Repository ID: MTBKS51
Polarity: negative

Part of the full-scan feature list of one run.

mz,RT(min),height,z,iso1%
189.855,18.83,3.0e0,-,-
117.934,18.84,7.1e0,-,-
525.720,18.84,6.1e0,-,-
234.901,18.84,5.1e0,-,-
112.990,18.84,3.4e0,-,-
457.790,18.85,6.1e0,-,-
146.938,18.86,2.8e1,-,-
160.895,18.86,1.4e1,-,-
144.947,18.86,8.8e0,-,-
205.910,18.86,4.1e0,-,-
326.828,18.86,3.0e0,-,-
150.916,18.87,8.5e0,-,-
379.795,18.87,7.1e0,-,-
234.919,18.87,7.1e0,-,-
103.958,18.87,3.0e0,-,-
247.838,18.87,2.0e0,-,-
173.873,18.88,3.0e1,-,-
101.942,18.89,7.1e0,-,-
105.934,18.89,7.1e0,-,-
274.884,18.89,4.1e0,-,-
129.884,18.89,3.0e0,-,-
388.802,18.89,2.0e0,-,-
218.864,18.91,1.5e1,-,-
152.899,18.91,1.1e1,-,-
222.840,18.91,3.0e0,-,-
115.922,18.92,4.1e0,-,-
769.565,18.92,2.0e0,-,-
148.906,18.92,2.0e0,-,-
151.925,18.94,5.8e0,-,-
190.929,18.95,2.8e1,-,-
105.937,18.95,1.2e1,-,-
352.854,18.95,1.1e1,-,-
217.855,18.96,1.7e1,-,-
420.780,18.96,5.1e0,-,-
130.888,18.96,5.1e0,-,-
164.893,18.97,1.0e1,-,-
470.764,18.97,4.1e0,-,-
307.853,18.98,1.7e1,-,-
262.861,18.99,1.6e1,-,-
658.642,19.00,3.0e0,-,-
215.876,19.01,4.1e0,-,-
158.890,19.02,7.2e0,-,-
146.888,19.02,6.0e0,-,-
178.978,19.03,1.2e1,-,-
570.717,19.03,8.1e0,-,-
175.874,19.03,3.0e0,-,-
140.899,19.03,2.0e0,-,-
700.649,19.03,2.0e0,-,-
221.840,19.03,2.0e0,-,-
190.928,19.04,2.5e1,-,-
183.016,19.04,1.5e1,-,-
174.880,19.04,1.1e1,-,-
206.974,19.06,3.3e1,-,-
134.989,19.06,1.7e1,-,-
161.902,19.06,1.0e1,-,-
101.943,19.06,8.1e0,-,-
496.714,19.07,7.1e0,-,-
732.555,19.07,2.0e0,-,-
440.834,19.08,3.0e0,-,-
158.894,19.09,1.0e1,-,-
116.931,19.11,1.4e1,-,-
134.866,19.11,6.1e0,-,-
183.020,19.12,1.6e1,-,-
206.922,19.12,5.1e0,-,-
247.851,19.13,4.1e0,-,-
174.882,19.14,1.2e1,-,-
164.895,19.14,6.1e0,-,-
175.876,19.14,2.0e0,-,-
127.871,19.14,2.0e0,-,-
230.870,19.14,5.4e0,-,-
100.931,19.14,5.1e0,-,-
146.943,19.16,2.2e1,-,-
162.894,19.17,1.2e1,-,-
174.877,19.17,1.1e1,-,-
150.919,19.17,8.1e0,-,-
135.900,19.17,5.1e0,-,-
129.939,19.17,2.0e0,-,-
497.727,19.17,2.0e0,-,-
159.896,19.18,1.0e1,-,-
210.952,19.18,7.1e0,-,-
112.986,19.18,5.1e0,-,-
132.870,19.18,4.1e0,-,-
307.857,19.19,8.4e0,-,-
457.777,19.19,4.1e0,-,-
162.986,19.20,1.8e1,-,-
173.874,19.20,1.5e1,-,-
116.929,19.20,2.2e1,-,-
151.922,19.20,8.1e0,-,-
105.940,19.20,5.1e0,-,-
146.937,19.21,2.3e1,-,-
469.779,19.21,1.2e1,-,-
146.891,19.21,7.1e0,-,-
144.950,19.22,4.1e0,-,-
164.898,19.24,7.6e0,-,-
171.881,19.24,5.9e0,-,-
494.746,19.24,2.0e0,-,-
206.974,19.25,2.8e1,-,-
190.926,19.25,2.2e1,-,-
229.023,19.25,6.1e0,-,-
263.865,19.25,1.9e1,-,-
